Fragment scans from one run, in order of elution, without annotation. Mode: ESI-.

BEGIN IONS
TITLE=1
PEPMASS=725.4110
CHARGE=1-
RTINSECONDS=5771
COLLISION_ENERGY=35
471.4190 4
513.1171 3
577.4109 3
623.2672 3
679.2165 100
693.8721 3
707.3691 6
END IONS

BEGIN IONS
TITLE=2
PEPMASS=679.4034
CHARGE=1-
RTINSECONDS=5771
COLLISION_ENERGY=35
253.1738 5
277.3217 100
401.3008 19
419.2506 10
513.1937 23
557.1217 9
615.4519 14
633.1245 16
635.2491 28
643.5844 5
END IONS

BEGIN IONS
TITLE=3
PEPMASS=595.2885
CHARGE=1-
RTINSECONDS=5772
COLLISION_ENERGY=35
223.0358 35
241.0664 59
279.2486 37
315.1967 100
333.1526 9
527.3660 5
531.0367 5
541.0538 5
577.5248 12
578.5543 6
END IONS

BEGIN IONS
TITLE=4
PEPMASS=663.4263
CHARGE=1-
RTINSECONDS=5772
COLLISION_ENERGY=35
483.3101 9
523.4208 10
541.3282 20
559.2553 10
565.6519 3
595.3685 9
599.3383 7
617.3506 100
627.2418 4
645.5311 5
END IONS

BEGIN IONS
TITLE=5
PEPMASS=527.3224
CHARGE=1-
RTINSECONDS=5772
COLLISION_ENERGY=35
383.2851 4
413.4606 7
427.7697 7
450.3907 2
467.7313 4
481.4485 3
499.4551 3
509.3268 100
510.2722 34
512.3437 4
END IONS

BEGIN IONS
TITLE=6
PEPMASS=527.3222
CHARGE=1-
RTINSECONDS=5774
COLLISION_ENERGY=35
443.2495 7
467.3495 4
509.3472 100
510.3647 41
END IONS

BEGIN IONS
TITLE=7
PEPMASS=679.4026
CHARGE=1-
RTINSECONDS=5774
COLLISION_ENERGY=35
253.2821 32
401.2618 100
419.3324 82
513.0937 68
557.3310 26
615.2806 50
633.2338 54
634.7728 38
635.5089 94
661.4108 56
END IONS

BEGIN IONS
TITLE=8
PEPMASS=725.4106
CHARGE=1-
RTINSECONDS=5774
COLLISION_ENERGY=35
341.0113 4
447.1386 4
471.5229 5
577.8249 5
578.9489 5
651.5541 6
679.3787 100
681.0186 5
707.2426 18
708.0168 7
END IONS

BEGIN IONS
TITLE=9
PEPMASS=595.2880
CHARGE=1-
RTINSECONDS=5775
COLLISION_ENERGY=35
223.1246 35
240.9691 74
259.0470 5
279.3284 38
315.1462 100
333.3224 8
415.2587 5
503.2581 6
530.9880 8
577.3392 9
END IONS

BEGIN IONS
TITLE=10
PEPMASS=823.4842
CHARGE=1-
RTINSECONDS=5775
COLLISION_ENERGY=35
563.4762 77
741.4118 25
751.2844 30
777.0334 53
777.7068 24
786.4843 74
787.5766 73
788.7108 31
805.4447 100
806.4954 28
END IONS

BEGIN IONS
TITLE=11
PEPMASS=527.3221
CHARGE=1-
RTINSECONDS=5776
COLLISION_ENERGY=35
291.1474 3
310.8414 4
376.4003 3
465.4691 3
483.3749 7
484.3690 3
499.5383 7
509.3209 100
510.3305 40
512.2476 3
END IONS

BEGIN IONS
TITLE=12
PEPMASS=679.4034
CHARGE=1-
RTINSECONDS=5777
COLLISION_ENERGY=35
253.1458 9
277.3112 100
401.2921 35
419.2178 24
451.4147 4
513.2464 23
557.3224 6
615.2078 23
633.1572 9
635.2969 35
END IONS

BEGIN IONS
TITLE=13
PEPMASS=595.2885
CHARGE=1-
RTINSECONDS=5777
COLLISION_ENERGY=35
223.0138 32
241.0604 58
279.2903 42
315.1631 100
333.2737 6
503.6815 7
527.2314 10
531.2526 6
549.6730 4
551.5598 6
END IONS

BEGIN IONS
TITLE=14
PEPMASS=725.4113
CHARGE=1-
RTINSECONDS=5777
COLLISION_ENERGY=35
235.0661 7
535.5323 10
579.5327 8
679.2051 100
684.2584 11
693.8262 8
704.9626 12
706.9090 22
707.6907 29
708.3987 14
END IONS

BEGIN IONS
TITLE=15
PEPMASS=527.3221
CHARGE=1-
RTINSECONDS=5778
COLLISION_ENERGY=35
260.0474 9
361.2354 6
467.0334 8
468.5004 9
482.4224 6
484.4343 8
509.2277 6
510.3542 100
511.4377 56
513.9845 16
END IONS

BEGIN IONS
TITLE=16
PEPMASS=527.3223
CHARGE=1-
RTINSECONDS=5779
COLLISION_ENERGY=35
277.2465 4
463.1146 2
465.2808 2
481.0001 4
509.3414 100
510.2410 30
511.4587 3
END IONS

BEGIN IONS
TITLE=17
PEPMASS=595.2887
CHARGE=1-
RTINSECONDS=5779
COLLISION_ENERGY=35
222.9819 27
240.9854 54
259.1270 5
279.3165 39
315.1005 100
333.1087 9
549.3865 7
550.4333 7
577.2186 16
578.2318 4
END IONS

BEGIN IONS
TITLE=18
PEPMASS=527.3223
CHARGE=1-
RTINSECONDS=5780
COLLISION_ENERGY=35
274.1885 9
275.0732 6
383.6749 8
432.3853 12
440.2900 10
472.3485 9
497.4789 10
510.3418 100
511.2985 87
514.5068 6
END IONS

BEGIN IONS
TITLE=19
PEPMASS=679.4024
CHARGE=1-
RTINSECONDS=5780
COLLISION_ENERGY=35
253.0945 7
277.3002 100
401.3516 24
419.3091 13
513.2391 15
557.3063 7
595.3049 4
615.2148 10
633.2005 17
635.3242 45
END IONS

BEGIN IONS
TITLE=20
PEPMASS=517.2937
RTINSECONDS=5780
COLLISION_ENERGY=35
216.1382 17
281.3494 12
447.3956 43
457.2111 32
461.2994 29
463.4427 100
471.1526 32
473.3510 21
475.4852 13
489.2130 50
END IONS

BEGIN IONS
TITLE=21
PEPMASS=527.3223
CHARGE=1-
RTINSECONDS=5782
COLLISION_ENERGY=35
355.3094 3
507.7583 2
509.3002 100
510.3603 36
511.3234 3
END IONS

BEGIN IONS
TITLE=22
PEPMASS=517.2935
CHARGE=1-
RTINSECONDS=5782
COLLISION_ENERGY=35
454.2270 6
457.2571 6
463.4546 100
471.3327 8
473.4420 32
475.4183 7
488.4169 7
499.3740 36
501.3598 13
502.1404 7
END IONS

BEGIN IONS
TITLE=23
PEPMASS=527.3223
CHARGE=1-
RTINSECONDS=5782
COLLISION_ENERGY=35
278.2689 2
372.2516 3
443.9258 4
465.6642 2
470.4211 4
482.1134 4
484.3347 3
492.2214 5
510.3314 100
511.2511 73
END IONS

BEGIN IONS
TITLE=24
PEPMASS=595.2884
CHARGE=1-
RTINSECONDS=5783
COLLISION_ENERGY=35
222.9906 31
241.0017 82
279.2823 51
315.1776 100
333.1473 13
415.3559 4
532.6135 6
550.4866 5
557.2512 5
577.3042 7
END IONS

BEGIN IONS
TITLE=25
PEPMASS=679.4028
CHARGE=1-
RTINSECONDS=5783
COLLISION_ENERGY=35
277.3193 100
401.3405 23
419.2101 10
513.1302 33
557.5259 12
587.5218 9
615.3203 11
632.9640 9
635.2900 62
661.2380 9
END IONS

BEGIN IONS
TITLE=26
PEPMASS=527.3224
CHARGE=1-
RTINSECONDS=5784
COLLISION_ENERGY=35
277.2848 8
296.7745 3
372.2761 3
443.0206 3
467.0856 3
481.1824 3
491.4860 3
509.2960 100
510.4003 32
512.2462 5
END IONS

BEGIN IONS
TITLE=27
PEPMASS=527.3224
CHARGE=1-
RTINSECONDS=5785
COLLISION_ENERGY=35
274.1434 5
335.1487 4
405.3903 7
424.2141 7
482.8377 6
484.0021 16
501.1871 12
510.3264 100
511.2593 42
513.2635 4
END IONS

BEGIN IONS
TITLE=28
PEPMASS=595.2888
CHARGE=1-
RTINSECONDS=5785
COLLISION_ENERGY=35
222.9833 25
241.0329 39
259.1358 4
315.1873 100
333.1138 6
505.4336 6
535.6644 4
565.1312 4
577.5622 10
578.5450 4
END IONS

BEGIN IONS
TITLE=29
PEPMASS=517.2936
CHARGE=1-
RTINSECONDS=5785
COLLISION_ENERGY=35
265.1537 6
431.3017 6
445.5367 5
454.3213 5
463.2900 100
471.3160 9
473.1478 36
481.4148 13
499.2661 29
501.3883 7
END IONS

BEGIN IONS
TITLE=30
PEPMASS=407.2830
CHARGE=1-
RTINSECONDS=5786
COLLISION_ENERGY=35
343.4095 9
389.3436 100
END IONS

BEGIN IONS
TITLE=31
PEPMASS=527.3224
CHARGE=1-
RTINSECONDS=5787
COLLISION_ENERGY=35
231.0857 2
273.0647 2
437.1083 5
439.2507 4
469.5179 3
473.4348 3
483.4947 3
491.2111 3
509.3439 100
510.3339 44
END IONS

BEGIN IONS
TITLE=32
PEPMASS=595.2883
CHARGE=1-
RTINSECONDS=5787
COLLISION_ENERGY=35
223.0610 30
241.0867 48
279.3002 37
315.1130 100
333.1584 17
541.2688 6
566.7503 4
577.3626 24
578.4683 6
580.5543 4
END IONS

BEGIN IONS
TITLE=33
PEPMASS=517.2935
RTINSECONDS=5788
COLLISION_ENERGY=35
327.3973 8
437.3183 8
448.7280 10
454.2436 24
463.4865 100
471.5538 32
473.5231 20
475.2730 8
499.3132 26
501.5720 8
END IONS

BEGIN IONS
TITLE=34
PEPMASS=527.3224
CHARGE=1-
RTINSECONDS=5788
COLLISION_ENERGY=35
415.1554 4
433.0126 4
442.7703 8
458.3582 2
470.7748 4
473.4651 5
484.5056 8
500.3947 4
510.2356 100
511.2664 64
END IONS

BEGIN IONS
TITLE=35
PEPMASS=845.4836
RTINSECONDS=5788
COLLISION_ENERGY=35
535.5442 7
553.6483 20
681.5709 6
699.6011 100
781.1091 14
END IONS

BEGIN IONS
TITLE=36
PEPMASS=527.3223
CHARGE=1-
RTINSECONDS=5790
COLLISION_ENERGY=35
395.4351 4
465.6903 5
482.9020 2
491.5441 3
508.6815 16
509.3658 100
510.2548 53
511.3843 5
512.1215 6
END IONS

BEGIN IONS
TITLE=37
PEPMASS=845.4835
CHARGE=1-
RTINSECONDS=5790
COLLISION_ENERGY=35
535.6445 4
553.6586 17
681.6743 8
699.5424 100
781.0607 10
END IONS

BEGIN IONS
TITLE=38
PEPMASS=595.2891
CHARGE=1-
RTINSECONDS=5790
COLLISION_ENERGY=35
222.9590 22
241.0355 54
279.3434 35
315.1550 100
333.1893 13
340.3974 5
531.0750 7
541.3279 7
551.6661 5
576.6572 6
END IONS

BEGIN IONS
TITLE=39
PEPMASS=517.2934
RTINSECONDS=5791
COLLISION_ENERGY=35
432.9917 14
444.2611 9
457.3998 7
463.3634 100
468.3790 8
471.2958 32
471.8997 12
473.3776 20
497.2496 8
499.3071 17
END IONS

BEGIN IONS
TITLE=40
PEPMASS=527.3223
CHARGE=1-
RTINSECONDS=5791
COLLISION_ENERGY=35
272.8065 11
274.9659 6
404.6693 17
429.4625 6
485.4819 7
492.4422 6
501.4013 12
510.2400 100
511.3464 77
512.9860 11
END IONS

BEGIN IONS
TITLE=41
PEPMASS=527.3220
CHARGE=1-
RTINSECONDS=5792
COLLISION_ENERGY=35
256.8980 4
261.0660 5
442.9265 5
466.9767 2
490.4080 3
491.4341 6
499.5945 6
506.8161 4
509.2925 100
510.3704 55
END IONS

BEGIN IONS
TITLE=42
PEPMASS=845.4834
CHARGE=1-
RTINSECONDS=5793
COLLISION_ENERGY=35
535.5398 5
553.5208 17
681.6645 5
699.5466 100
781.0106 7
END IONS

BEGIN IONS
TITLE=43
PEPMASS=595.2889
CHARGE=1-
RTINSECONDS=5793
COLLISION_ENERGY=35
223.0540 23
241.0602 53
315.1559 100
333.0382 10
503.1276 4
527.1465 6
531.2842 5
541.1851 8
559.5024 5
579.4450 3
END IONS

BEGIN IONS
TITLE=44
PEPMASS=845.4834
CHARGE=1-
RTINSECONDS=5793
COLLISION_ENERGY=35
535.5160 5
553.5410 17
554.5392 6
681.4986 5
682.6243 3
699.5358 100
700.5296 41
END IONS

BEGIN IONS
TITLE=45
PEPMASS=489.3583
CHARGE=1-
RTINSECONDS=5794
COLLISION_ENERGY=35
427.5215 100
428.4703 3
445.5448 13
471.4365 5
END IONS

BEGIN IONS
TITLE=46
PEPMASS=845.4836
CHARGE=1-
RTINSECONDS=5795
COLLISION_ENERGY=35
535.5685 6
553.6141 17
681.5803 6
699.5106 100
781.0295 7
END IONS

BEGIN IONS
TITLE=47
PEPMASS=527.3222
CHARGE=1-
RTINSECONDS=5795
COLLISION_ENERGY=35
272.7766 3
395.1856 6
443.0140 4
455.3553 3
467.4628 3
483.3380 5
497.6564 3
509.2845 100
510.3870 27
511.3757 3
END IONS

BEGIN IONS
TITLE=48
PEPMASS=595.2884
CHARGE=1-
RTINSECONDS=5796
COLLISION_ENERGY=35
223.0318 22
241.0320 40
279.2754 30
315.1583 100
333.0601 7
511.5881 4
541.4297 6
550.5390 4
551.4789 6
577.5004 4
END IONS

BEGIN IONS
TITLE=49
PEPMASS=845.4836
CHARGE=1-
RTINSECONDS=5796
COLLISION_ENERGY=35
535.6272 4
553.5117 16
554.5326 4
681.5425 6
682.6017 2
699.5578 100
700.4969 36
END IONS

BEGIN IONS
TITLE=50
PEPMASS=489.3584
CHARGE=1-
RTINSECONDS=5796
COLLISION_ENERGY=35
411.5072 2
427.4066 100
428.4668 2
445.4567 15
END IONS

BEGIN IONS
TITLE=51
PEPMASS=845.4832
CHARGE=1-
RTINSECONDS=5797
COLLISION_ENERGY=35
535.5879 5
553.6049 17
681.6264 5
699.5375 100
780.9417 8
END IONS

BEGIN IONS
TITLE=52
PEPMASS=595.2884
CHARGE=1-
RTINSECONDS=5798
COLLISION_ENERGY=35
223.0621 37
241.0616 64
279.2477 54
315.1362 100
333.2180 13
511.3603 7
531.1466 9
549.4777 5
577.2318 17
578.3912 12
END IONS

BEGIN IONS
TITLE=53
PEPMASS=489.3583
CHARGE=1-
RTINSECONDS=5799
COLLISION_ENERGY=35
427.4348 100
428.4246 2
445.5140 17
471.4173 3
END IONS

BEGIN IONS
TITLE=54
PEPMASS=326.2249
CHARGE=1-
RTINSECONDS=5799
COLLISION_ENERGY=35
135.0608 100
174.0899 27
174.9854 14
184.0020 5
189.0897 22
204.1272 4
242.0582 31
257.2033 31
258.1967 7
307.3722 6
END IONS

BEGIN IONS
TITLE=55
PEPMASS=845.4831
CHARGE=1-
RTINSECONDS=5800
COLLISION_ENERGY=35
535.6289 4
553.6368 15
681.4905 7
699.6186 100
781.1273 12
END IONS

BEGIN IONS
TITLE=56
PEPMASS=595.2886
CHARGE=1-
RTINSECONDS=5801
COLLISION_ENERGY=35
223.0987 25
241.1111 45
259.0383 5
279.2094 33
315.0749 100
333.0436 18
533.6755 4
549.1846 3
577.2809 13
579.5139 6
END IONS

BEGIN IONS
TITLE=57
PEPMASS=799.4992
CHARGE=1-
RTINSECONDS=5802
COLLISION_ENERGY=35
285.1347 3
413.2956 51
431.3032 36
487.4601 99
505.4612 100
725.3633 10
END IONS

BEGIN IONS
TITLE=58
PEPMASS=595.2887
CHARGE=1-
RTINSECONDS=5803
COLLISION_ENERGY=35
223.1121 26
241.0736 45
279.2839 43
315.1721 100
332.9987 4
511.3069 4
531.0818 11
551.0229 7
577.2623 3
578.8161 4
END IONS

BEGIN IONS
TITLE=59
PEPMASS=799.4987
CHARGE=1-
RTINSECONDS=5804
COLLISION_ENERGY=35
311.1401 5
345.2502 4
413.3188 41
431.3131 29
487.4496 99
505.4352 100
725.4911 8
745.5634 3
END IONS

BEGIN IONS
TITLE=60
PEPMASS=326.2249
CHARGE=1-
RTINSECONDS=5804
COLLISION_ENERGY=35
134.9310 100
174.0729 38
175.0698 11
176.0919 5
183.0771 8
189.0905 21
215.2303 5
242.1019 39
257.1933 29
258.2035 7
END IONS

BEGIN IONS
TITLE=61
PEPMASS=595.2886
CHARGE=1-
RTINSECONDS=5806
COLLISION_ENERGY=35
223.0652 29
241.0205 60
279.2493 41
315.0838 100
333.1860 12
531.0275 7
540.8236 7
549.4960 5
551.4234 16
577.1949 7
END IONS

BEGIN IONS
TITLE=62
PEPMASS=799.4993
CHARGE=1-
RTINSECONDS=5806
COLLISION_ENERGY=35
311.3197 6
345.4027 3
413.4182 49
431.3200 42
487.4354 88
505.3994 100
707.5668 4
725.6337 6
753.3976 3
781.3633 3
END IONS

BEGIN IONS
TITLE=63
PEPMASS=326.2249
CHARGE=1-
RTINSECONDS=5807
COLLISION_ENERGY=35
135.0364 100
174.0179 18
175.0193 10
182.9447 11
184.0475 9
189.1220 16
242.1629 28
257.2216 22
258.1159 4
308.2090 8
END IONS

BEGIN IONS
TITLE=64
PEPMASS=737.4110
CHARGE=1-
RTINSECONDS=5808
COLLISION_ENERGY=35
277.2481 5
509.1204 6
607.2436 8
691.2093 100
END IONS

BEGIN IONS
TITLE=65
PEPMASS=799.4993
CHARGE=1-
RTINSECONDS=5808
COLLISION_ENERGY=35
311.3286 6
413.3452 36
431.2746 29
487.4216 82
505.3688 100
725.7726 7
END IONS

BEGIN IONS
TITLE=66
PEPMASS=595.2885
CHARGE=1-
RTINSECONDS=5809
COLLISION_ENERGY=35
223.0832 42
241.0679 55
279.3384 42
315.1585 100
333.1513 20
415.2770 4
531.1003 10
551.2479 5
577.5544 10
579.5886 4
END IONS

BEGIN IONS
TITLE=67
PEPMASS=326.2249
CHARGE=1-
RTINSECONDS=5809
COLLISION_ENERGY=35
135.0773 100
174.1056 31
175.0763 10
182.9577 8
184.1375 5
189.0208 25
242.2160 42
257.1986 33
258.1856 10
309.1490 7
END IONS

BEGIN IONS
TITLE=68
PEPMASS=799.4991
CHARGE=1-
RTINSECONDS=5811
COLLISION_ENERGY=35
285.2432 4
311.2764 7
413.3895 50
431.3638 37
487.3915 100
505.4246 86
707.5182 2
725.6099 8
752.8925 2
781.2758 3
END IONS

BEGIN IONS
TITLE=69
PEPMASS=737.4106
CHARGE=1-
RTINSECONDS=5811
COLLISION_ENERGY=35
277.2638 3
508.9507 10
512.9831 3
607.2396 7
691.2333 100
END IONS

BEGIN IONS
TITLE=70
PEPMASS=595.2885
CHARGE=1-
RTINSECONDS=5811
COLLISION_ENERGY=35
223.0297 38
241.0629 74
279.2485 43
315.1649 100
333.1473 23
503.4899 4
530.8091 6
551.4753 7
577.4707 10
578.6076 10
END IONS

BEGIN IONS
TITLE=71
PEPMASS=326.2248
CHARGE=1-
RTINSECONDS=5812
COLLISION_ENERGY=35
135.0600 100
174.0814 23
174.9176 8
183.0584 6
189.0673 16
198.9544 4
239.2440 9
242.1668 27
257.1899 36
307.3594 4
END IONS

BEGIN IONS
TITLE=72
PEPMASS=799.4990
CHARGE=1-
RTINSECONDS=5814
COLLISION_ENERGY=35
285.3083 2
311.3323 9
345.3846 3
413.4183 34
431.4555 25
469.2920 3
487.4059 90
505.4359 100
725.4645 7
763.3956 3
END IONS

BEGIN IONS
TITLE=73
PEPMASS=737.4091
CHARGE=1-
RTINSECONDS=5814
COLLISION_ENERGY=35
277.2050 10
491.2547 3
509.1735 8
513.1258 5
589.3397 3
607.1473 16
672.9886 3
690.7050 24
691.3735 100
693.0223 6
END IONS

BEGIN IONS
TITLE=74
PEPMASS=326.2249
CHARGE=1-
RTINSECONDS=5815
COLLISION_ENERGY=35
107.1307 5
134.9773 100
174.0134 29
174.9980 10
183.9935 4
189.0532 14
239.0220 4
242.2007 29
257.1057 22
258.1606 4
END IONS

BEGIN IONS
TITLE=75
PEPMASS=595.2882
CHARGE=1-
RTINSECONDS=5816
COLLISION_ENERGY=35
223.1011 41
241.0616 48
279.3239 43
315.1964 100
333.1813 5
531.1826 8
549.4664 13
576.5939 7
577.5491 12
579.3675 5
END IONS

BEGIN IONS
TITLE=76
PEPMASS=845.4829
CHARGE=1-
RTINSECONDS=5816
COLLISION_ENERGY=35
535.5970 6
553.5329 14
681.6238 4
699.5228 100
780.9893 13
END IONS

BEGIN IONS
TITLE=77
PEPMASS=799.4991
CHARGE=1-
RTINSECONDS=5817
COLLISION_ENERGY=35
311.3365 7
345.3790 3
413.4063 52
431.2992 43
487.4109 90
505.4824 100
707.7835 3
725.5546 5
753.6924 3
782.8116 3
END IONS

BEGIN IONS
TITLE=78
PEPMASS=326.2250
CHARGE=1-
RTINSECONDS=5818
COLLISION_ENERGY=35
135.0209 100
174.0759 32
175.0522 14
182.9800 16
189.1573 16
239.2357 7
242.1631 32
257.1615 35
258.0511 12
308.3167 18
END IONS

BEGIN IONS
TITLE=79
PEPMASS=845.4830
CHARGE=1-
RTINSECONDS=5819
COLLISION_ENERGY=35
535.6813 4
553.5754 18
681.4844 8
699.5286 100
781.0515 8
END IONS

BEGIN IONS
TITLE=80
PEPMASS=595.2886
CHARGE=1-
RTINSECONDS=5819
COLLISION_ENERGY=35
223.0092 24
241.0464 49
315.1191 100
333.0745 12
511.2920 4
533.1125 4
540.9819 8
549.5429 5
551.5042 7
577.0526 8
END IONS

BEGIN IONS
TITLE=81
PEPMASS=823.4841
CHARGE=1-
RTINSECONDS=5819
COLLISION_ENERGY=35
476.4219 23
522.7690 12
528.5776 22
546.2370 22
776.7086 100
777.5027 21
786.6953 53
787.7603 25
804.3509 29
805.5827 36
END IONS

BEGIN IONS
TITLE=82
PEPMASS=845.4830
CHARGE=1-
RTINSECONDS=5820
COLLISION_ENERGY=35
535.4926 4
553.5538 18
554.5548 6
681.5462 6
682.5219 3
699.5442 100
700.5364 46
END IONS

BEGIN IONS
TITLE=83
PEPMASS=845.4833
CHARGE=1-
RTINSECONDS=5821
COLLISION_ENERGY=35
535.5525 3
553.6138 19
681.6057 5
699.5150 100
781.1436 5
END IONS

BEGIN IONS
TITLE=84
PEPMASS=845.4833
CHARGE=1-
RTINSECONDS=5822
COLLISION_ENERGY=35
535.6016 5
553.5775 14
554.5530 6
681.5941 6
682.6074 2
699.5612 100
700.5641 41
END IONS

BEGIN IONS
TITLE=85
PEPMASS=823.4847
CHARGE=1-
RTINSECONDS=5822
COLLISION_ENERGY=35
379.3699 33
589.3831 32
776.6721 54
777.6591 68
779.8193 29
786.5471 100
787.3609 35
788.5729 32
804.5474 31
805.5501 90
END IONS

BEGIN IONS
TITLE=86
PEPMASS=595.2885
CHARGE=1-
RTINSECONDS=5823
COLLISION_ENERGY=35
223.0840 15
241.0639 49
315.1786 100
333.1110 7
507.6895 4
527.5413 6
531.1032 9
551.2267 13
577.3593 23
578.3969 11
END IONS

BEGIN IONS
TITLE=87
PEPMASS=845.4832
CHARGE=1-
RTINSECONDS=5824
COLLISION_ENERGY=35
535.5558 4
553.5260 19
681.5035 7
699.5519 100
781.0097 5
END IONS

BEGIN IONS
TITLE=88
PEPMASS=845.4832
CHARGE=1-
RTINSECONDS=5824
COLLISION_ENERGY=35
535.5394 4
553.5549 14
554.6656 6
681.5524 7
682.6601 3
699.5562 100
700.5447 37
END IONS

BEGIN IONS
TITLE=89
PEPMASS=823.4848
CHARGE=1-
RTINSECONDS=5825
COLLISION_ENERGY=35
272.9724 14
775.7823 22
777.3671 58
778.7346 14
780.0107 20
786.6618 100
787.6242 26
803.9564 27
804.6044 42
805.7112 57
END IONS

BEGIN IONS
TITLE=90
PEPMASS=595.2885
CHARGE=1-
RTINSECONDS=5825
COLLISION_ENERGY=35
223.0374 24
241.0397 50
259.1332 4
279.3196 34
315.1986 100
333.0150 9
530.9680 6
541.3227 6
576.7534 9
577.8888 11
END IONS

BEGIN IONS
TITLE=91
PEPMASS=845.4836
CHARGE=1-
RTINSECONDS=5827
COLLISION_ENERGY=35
535.5612 5
553.5745 16
681.6175 7
699.5257 100
781.0264 3
END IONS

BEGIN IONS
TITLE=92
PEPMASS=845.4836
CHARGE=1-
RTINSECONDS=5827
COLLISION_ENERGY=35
535.4390 5
553.5668 15
554.6391 5
681.5478 6
682.5469 2
699.5601 100
700.5312 32
END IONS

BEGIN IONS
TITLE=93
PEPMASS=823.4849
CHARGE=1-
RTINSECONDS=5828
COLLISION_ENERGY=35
509.4949 10
776.7759 20
777.4980 12
786.6606 100
787.7010 45
788.7438 22
790.4659 8
804.8884 17
805.9731 14
813.7422 11
END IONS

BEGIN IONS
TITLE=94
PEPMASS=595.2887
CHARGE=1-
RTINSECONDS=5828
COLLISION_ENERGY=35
222.9830 38
241.0440 50
259.0898 7
279.2238 30
315.1719 100
531.1238 13
549.2167 13
551.3402 6
577.4979 13
578.5558 8
END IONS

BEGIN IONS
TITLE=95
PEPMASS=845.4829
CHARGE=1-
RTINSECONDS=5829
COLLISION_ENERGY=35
535.4962 5
553.6195 19
681.5974 7
699.5572 100
781.1006 3
END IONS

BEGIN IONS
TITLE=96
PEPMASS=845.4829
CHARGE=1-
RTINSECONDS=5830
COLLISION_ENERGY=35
535.5497 4
553.5380 16
554.6675 6
681.5324 6
682.5054 3
699.5742 100
700.5382 37
END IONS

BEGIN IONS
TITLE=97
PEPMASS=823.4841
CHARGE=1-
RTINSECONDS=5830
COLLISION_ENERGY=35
749.0591 11
777.0459 28
777.8016 12
779.2327 6
784.8271 6
786.6501 100
787.6360 52
788.6819 10
804.6359 11
805.6599 20
END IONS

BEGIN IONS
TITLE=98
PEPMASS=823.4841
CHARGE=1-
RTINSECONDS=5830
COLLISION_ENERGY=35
773.7479 11
776.7312 17
777.5734 11
778.5359 40
780.4929 10
786.6645 60
787.6464 100
788.6352 78
805.6096 31
806.5712 39
END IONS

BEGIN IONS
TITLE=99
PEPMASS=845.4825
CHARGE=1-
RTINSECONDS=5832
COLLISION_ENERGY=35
535.5112 4
553.5278 15
681.5995 7
699.5305 100
781.1463 5
END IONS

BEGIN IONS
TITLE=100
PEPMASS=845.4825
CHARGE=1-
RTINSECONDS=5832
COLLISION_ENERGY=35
535.5358 5
553.5231 13
554.6306 8
681.5356 7
682.6160 2
699.5206 100
700.5576 46
END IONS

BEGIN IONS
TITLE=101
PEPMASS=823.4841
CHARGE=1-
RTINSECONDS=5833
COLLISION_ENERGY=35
552.3691 11
570.0192 11
719.4770 9
777.6972 16
784.6787 18
786.7767 100
787.5491 56
788.7725 14
804.5031 19
805.4509 13
END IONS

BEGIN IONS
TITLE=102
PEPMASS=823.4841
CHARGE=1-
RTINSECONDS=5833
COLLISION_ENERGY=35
374.3311 21
494.4735 36
533.4343 27
693.1008 18
762.1287 34
778.3908 93
786.8298 20
787.5130 74
788.5058 100
806.4052 43
END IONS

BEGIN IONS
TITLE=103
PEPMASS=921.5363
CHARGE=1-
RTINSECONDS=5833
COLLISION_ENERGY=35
415.3845 5
431.2175 5
433.2675 4
487.4164 5
489.4097 5
505.4191 12
507.4406 12
757.5378 6
775.5391 100
END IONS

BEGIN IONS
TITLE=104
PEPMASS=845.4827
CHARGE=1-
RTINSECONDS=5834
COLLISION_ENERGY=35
535.5978 4
553.6269 17
681.6004 6
699.5511 100
781.0931 4
END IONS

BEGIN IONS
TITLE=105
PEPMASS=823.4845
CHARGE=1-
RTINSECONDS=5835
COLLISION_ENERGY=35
554.0917 13
580.6461 11
582.4826 12
747.6307 10
776.9310 40
777.5458 29
786.6019 100
787.7558 49
804.7866 43
805.5486 24
END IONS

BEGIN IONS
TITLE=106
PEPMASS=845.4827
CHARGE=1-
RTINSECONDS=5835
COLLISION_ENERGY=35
535.5380 3
553.5291 16
554.6417 5
681.6016 7
682.5490 3
699.5392 100
700.6450 40
END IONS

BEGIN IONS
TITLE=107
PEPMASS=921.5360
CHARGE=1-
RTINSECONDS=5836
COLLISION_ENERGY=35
415.1772 3
431.4168 5
433.4462 5
487.4464 5
489.3647 4
505.3846 8
507.5315 8
757.5250 5
775.5255 100
END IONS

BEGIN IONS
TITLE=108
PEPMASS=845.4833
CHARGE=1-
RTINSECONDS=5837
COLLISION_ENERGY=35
535.5070 4
553.6481 18
681.5657 5
699.6100 100
781.0037 6
END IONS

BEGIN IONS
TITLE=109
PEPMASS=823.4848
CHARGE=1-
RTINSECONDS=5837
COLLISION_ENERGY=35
509.3457 8
582.2090 10
695.5422 8
763.4745 8
776.8619 40
777.6744 7
786.7012 100
787.7137 34
804.7917 18
805.7911 21
END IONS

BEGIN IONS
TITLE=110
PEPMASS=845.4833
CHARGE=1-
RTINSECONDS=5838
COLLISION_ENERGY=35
535.5803 5
536.6243 2
553.5444 13
554.5514 6
681.6241 6
682.5650 2
699.5435 100
700.6392 38
END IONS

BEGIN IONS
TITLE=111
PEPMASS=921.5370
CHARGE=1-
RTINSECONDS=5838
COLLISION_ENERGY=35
413.4090 3
415.4112 5
431.3790 4
433.4130 3
487.3176 5
489.3809 4
505.3856 15
507.3791 13
757.5557 6
775.5400 100
END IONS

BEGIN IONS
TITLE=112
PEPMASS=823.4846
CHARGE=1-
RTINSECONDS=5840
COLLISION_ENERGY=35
493.2698 5
515.8449 5
650.8477 6
776.1074 6
776.8112 26
777.7169 8
786.5767 100
787.5926 63
788.6818 8
805.5822 17
END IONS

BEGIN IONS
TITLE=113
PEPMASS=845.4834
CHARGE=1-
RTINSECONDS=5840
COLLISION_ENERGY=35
514.3049 3
535.5138 3
553.6308 17
681.6183 5
699.5496 100
781.0379 10
END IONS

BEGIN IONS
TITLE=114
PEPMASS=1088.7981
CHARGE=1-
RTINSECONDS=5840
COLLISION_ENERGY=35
697.2099 7
712.8827 19
713.8507 8
739.5834 11
758.7401 18
794.4224 11
836.8264 23
984.6853 7
1042.6740 41
1043.8071 100
END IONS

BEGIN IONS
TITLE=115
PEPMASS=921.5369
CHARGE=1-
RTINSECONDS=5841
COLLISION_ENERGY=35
413.4062 4
415.3783 3
431.4103 4
433.3885 5
487.4931 4
489.3265 5
505.4421 16
507.3586 9
757.7293 4
775.5273 100
END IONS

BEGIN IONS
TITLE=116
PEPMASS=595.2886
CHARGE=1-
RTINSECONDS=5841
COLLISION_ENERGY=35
223.0675 34
241.0018 56
315.0913 100
333.1407 18
527.2272 7
531.0954 8
550.1333 6
551.3607 6
577.2335 13
579.3000 7
END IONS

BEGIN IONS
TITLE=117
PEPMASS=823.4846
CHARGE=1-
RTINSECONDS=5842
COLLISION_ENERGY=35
563.6147 20
649.5560 9
683.3179 9
777.5791 21
778.5580 10
784.5554 11
786.5627 100
787.6981 43
790.6432 13
805.2610 41
END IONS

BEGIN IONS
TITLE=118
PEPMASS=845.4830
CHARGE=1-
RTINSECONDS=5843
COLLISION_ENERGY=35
535.4522 4
553.4958 19
681.5591 5
699.5693 100
781.1061 12
END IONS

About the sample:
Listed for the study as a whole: Petroselinum crispum, blank sample
Acquired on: LTQ-FT (Thermo Fisher Scientific)
Sample: organism: Petroselinum crispum; tissue: shoot; treatment: cultivation shelf grown
Study: LC-MS analysis of parsley
